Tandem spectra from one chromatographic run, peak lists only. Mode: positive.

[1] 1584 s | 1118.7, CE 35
peak|ProductMz|int
1|416.1|154
2|604.7|160
3|654.8|244
4|666.3|339
5|676.0|176
6|679.5|256
7|681.2|158
8|710.9|231
9|711.7|184
10|713.0|177
11|786.9|232
12|810.4|309
13|833.0|157
14|841.2|310
15|871.4|253
16|909.9|165
17|910.3|515
18|987.2|214
19|1006.7|253
20|1025.9|196
21|1047.6|255
22|1058.3|321
23|1059.6|232
24|1085.6|302
25|1095.5|466
26|1100.2|150
27|1101.4|1000
28|1101.8|409

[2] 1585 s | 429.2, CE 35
peak|ProductMz|int
1|411.2|1000
2|412.1|175

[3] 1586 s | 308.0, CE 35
peak|ProductMz|int
1|174.8|99
2|180.0|57
3|201.9|318
4|202.8|51
5|208.0|92
6|209.0|127
7|215.8|22
8|222.9|41
9|237.8|35
10|244.0|988
11|245.0|242
12|246.0|28
13|265.9|649
14|266.8|70
15|267.8|25
16|279.9|1000
17|280.9|117

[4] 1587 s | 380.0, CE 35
peak|ProductMz|int
1|310.0|127
2|311.0|419
3|311.9|1000
4|312.9|150
5|364.0|136

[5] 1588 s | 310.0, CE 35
peak|ProductMz|int
1|174.9|42
2|175.9|22
3|176.9|103
4|182.0|23
5|201.9|137
6|203.0|33
7|203.9|177
8|208.0|60
9|209.0|104
10|210.0|60
11|211.0|50
12|239.9|45
13|243.9|366
14|244.9|231
15|246.0|571
16|246.9|184
17|266.8|79
18|267.8|625
19|268.9|59
20|280.9|137
21|281.9|1000
22|282.9|98

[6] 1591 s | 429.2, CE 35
peak|ProductMz|int
1|249.1|25
2|411.1|1000
3|412.2|206

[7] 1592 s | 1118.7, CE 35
peak|ProductMz|int
1|617.1|246
2|666.1|151
3|671.1|176
4|680.7|342
5|681.0|153
6|731.2|148
7|842.2|167
8|852.3|160
9|893.8|178
10|897.1|341
11|905.0|212
12|906.0|168
13|907.8|179
14|914.4|226
15|988.4|229
16|993.0|177
17|1012.5|231
18|1019.1|189
19|1038.4|190
20|1071.8|215
21|1072.7|159
22|1081.6|174
23|1081.9|234
24|1089.0|271
25|1098.5|176
26|1099.3|192
27|1100.8|205
28|1101.4|1000

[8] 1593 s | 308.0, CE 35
peak|ProductMz|int
1|174.9|130
2|180.0|53
3|201.9|302
4|202.9|32
5|207.9|99
6|209.0|95
7|222.9|31
8|237.9|29
9|244.0|1000
10|245.0|276
11|245.9|33
12|246.1|28
13|265.9|631
14|266.8|77
15|279.9|942
16|280.9|96

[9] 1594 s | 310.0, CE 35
peak|ProductMz|int
1|174.9|34
2|176.9|84
3|179.9|40
4|181.8|23
5|201.9|106
6|202.9|43
7|203.9|254
8|207.9|65
9|209.0|64
10|209.9|33
11|210.1|32
12|210.8|34
13|211.0|27
14|224.9|31
15|239.9|44
16|242.0|21
17|244.0|279
18|245.0|226
19|246.0|671
20|247.0|154
21|265.8|26
22|266.9|56
23|267.9|658
24|268.9|65
25|281.0|105
26|281.9|1000
27|282.9|113

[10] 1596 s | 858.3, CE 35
peak|ProductMz|int
1|246.0|24
2|264.0|51
3|287.0|64
4|426.1|1000
5|427.1|159
6|432.8|47
7|433.0|39
8|594.9|22

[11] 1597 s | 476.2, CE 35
peak|ProductMz|int
1|147.0|1000
2|147.9|69
3|279.0|145
4|296.7|615
5|297.7|54
6|313.8|20
7|454.0|21
8|457.1|21

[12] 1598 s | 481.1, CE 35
peak|ProductMz|int
1|319.1|59
2|349.1|1000
3|350.0|156
4|419.1|66
5|435.1|144
6|435.9|34
7|436.1|32
8|438.9|56
9|439.8|344
10|440.7|39
11|440.9|41
12|448.0|22
13|457.3|29
14|457.6|35
15|457.9|21
16|463.1|540
17|464.1|128

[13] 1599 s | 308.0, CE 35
peak|ProductMz|int
1|146.9|42
2|174.9|151
3|180.0|49
4|201.8|299
5|202.0|288
6|202.8|39
7|203.0|36
8|208.0|92
9|209.0|100
10|210.0|22
11|222.9|54
12|237.8|34
13|238.0|40
14|243.9|997
15|245.0|240
16|245.8|25
17|246.0|32
18|265.8|720
19|266.9|103
20|267.7|21
21|268.0|24
22|279.9|1000
23|280.9|91
24|281.9|34
25|288.9|26

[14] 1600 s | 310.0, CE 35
peak|ProductMz|int
1|146.9|65
2|174.9|67
3|175.8|27
4|176.9|124
5|179.9|46
6|182.1|21
7|201.9|141
8|202.9|41
9|203.9|220
10|204.9|25
11|208.0|78
12|209.0|116
13|210.0|61
14|211.0|54
15|224.9|25
16|239.9|46
17|243.9|335
18|245.0|208
19|246.0|761
20|247.0|187
21|265.9|34
22|266.8|87
23|267.8|591
24|268.8|66
25|280.0|27
26|281.0|149
27|282.0|1000
28|282.9|141

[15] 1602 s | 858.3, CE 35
peak|ProductMz|int
1|264.0|47
2|287.0|60
3|408.0|22
4|426.0|1000
5|427.0|107
6|432.9|57
7|837.3|27

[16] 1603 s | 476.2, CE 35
peak|ProductMz|int
1|147.0|1000
2|148.0|71
3|164.9|30
4|268.0|21
5|279.0|126
6|296.7|590
7|297.5|44
8|297.8|43
9|313.9|77

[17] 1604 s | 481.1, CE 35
peak|ProductMz|int
1|319.0|46
2|349.0|1000
3|350.1|133
4|419.0|91
5|435.0|113
6|436.1|21
7|439.0|23
8|439.9|165
9|440.8|40
10|457.3|22
11|463.0|583
12|464.0|128

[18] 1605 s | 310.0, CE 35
peak|ProductMz|int
1|146.9|30
2|174.9|40
3|176.9|103
4|180.0|30
5|180.2|30
6|201.9|112
7|202.9|29
8|203.9|253
9|204.9|27
10|207.9|59
11|208.9|78
12|210.0|47
13|211.0|36
14|218.0|28
15|224.9|23
16|240.0|27
17|244.0|305
18|245.0|233
19|246.0|738
20|246.9|200
21|247.9|23
22|266.9|56
23|267.9|622
24|268.8|66
25|279.9|23
26|280.9|131
27|281.9|1000
28|282.9|107

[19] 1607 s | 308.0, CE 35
peak|ProductMz|int
1|165.8|23
2|174.8|114
3|179.9|41
4|201.9|303
5|202.9|38
6|207.9|67
7|209.0|109
8|210.0|24
9|216.0|34
10|222.9|26
11|237.8|65
12|244.0|881
13|244.9|232
14|245.9|44
15|265.9|598
16|266.8|102
17|279.9|1000
18|280.9|112
19|281.9|41

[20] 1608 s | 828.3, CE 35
peak|ProductMz|int
1|287.0|84
2|360.0|45
3|378.0|38
4|396.1|1000
5|396.9|89
6|397.1|95
7|432.9|81
8|433.8|28
9|434.0|26
10|471.1|28
11|583.0|22
12|583.2|22
13|583.5|27
14|594.8|22
15|651.0|25
16|653.1|21
17|763.0|20
18|770.4|28
19|779.4|22
20|808.3|29
21|809.1|32
22|811.8|21
23|812.4|39

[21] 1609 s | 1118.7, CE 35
peak|ProductMz|int
1|490.7|636
2|653.1|474
3|688.4|474
4|712.6|570
5|729.9|497
6|793.3|826
7|811.8|618
8|857.0|855
9|857.9|551
10|891.5|836
11|922.4|674
12|966.8|678
13|980.2|851
14|985.5|1000
15|988.2|493
16|1005.9|571
17|1013.0|853
18|1018.9|555
19|1057.1|623
20|1058.1|566
21|1082.9|567
22|1096.9|577
23|1099.1|830
24|1100.7|510
25|1100.8|798
26|1101.3|983
27|1101.6|769
28|1102.4|675

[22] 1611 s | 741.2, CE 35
peak|ProductMz|int
1|271.0|1000
2|272.0|69
3|416.9|727
4|417.7|28
5|418.0|83
6|553.3|36
7|578.9|353
8|580.0|66
9|713.0|21

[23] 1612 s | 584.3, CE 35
peak|ProductMz|int
1|211.0|552
2|228.8|1000
3|229.1|910
4|390.1|215
5|390.8|578
6|407.0|244
7|409.1|587
8|422.8|244
9|543.6|203
10|552.0|216
11|552.2|312
12|553.5|422
13|553.8|309
14|554.2|776
15|554.6|435
16|555.1|334
17|555.3|277
18|555.6|438
19|565.1|202
20|566.1|348
21|566.4|645
22|566.7|640
23|566.9|458
24|571.6|269
25|573.6|479
26|574.2|397
27|574.6|262
28|575.2|347

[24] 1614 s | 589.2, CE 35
peak|ProductMz|int
1|413.2|1000
2|414.1|191

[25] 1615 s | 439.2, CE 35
peak|ProductMz|int
1|200.8|156
2|201.0|112
3|201.7|137
4|201.9|181
5|202.8|376
6|203.0|386
7|229.1|100
8|245.4|127
9|259.0|662
10|260.0|740
11|277.0|1000
12|277.9|118
13|309.0|118
14|332.7|132
15|333.8|137
16|351.5|103
17|377.1|152
18|380.2|115
19|386.7|134
20|408.0|186
21|409.0|211
22|409.3|104
23|421.1|155
24|422.1|321
25|422.3|119
26|423.9|216
27|424.2|273
28|425.3|176

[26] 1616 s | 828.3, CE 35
peak|ProductMz|int
1|271.0|116
2|286.8|53
3|287.1|58
4|360.0|30
5|360.3|23
6|377.9|21
7|378.1|29
8|396.1|1000
9|397.1|125
10|417.0|57
11|433.0|72
12|594.7|21
13|653.0|22
14|653.3|22
15|697.1|28
16|768.2|23
17|785.1|22
18|811.4|38

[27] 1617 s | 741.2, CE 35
peak|ProductMz|int
1|271.0|1000
2|272.0|109
3|417.0|775
4|418.0|83
5|553.2|32
6|578.8|392
7|580.0|70

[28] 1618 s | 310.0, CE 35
peak|ProductMz|int
1|174.9|68
2|177.0|111
3|179.9|45
4|201.9|172
5|202.8|54
6|203.8|238
7|207.8|29
8|208.1|56
9|209.0|92
10|210.0|86
11|210.9|51
12|222.0|52
13|239.7|36
14|239.9|41
15|244.0|370
16|245.0|180
17|246.0|626
18|246.8|133
19|247.0|132
20|266.8|68
21|267.8|699
22|268.7|61
23|268.9|50
24|279.0|32
25|279.6|34
26|280.9|130
27|281.9|1000
28|282.9|108

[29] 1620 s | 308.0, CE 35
peak|ProductMz|int
1|174.9|90
2|177.0|22
3|179.8|36
4|180.0|31
5|201.9|295
6|202.9|40
7|207.9|84
8|208.9|123
9|215.9|35
10|222.9|22
11|237.8|40
12|244.0|967
13|244.9|252
14|245.8|26
15|246.1|35
16|261.1|24
17|265.9|677
18|266.8|86
19|279.9|1000
20|281.0|153

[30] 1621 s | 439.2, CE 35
peak|ProductMz|int
1|184.8|28
2|185.0|27
3|200.7|28
4|200.9|55
5|201.9|42
6|203.0|117
7|259.0|176
8|259.7|37
9|260.0|56
10|262.9|31
11|277.1|199
12|278.1|25
13|350.2|28
14|378.9|38
15|407.8|48
16|408.1|94
17|408.9|45
18|409.1|66
19|418.0|27
20|418.8|30
21|419.7|26
22|420.7|28
23|421.1|29
24|422.1|1000
25|422.8|125
26|423.1|153
27|423.9|89
28|429.8|29

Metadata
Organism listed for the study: Lotus japonicus
Mass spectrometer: LTQ-FT (Thermo Fisher Scientific)
Run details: tissue: leaf; organism: Lotus japonicus; ecotype: B-129
Project: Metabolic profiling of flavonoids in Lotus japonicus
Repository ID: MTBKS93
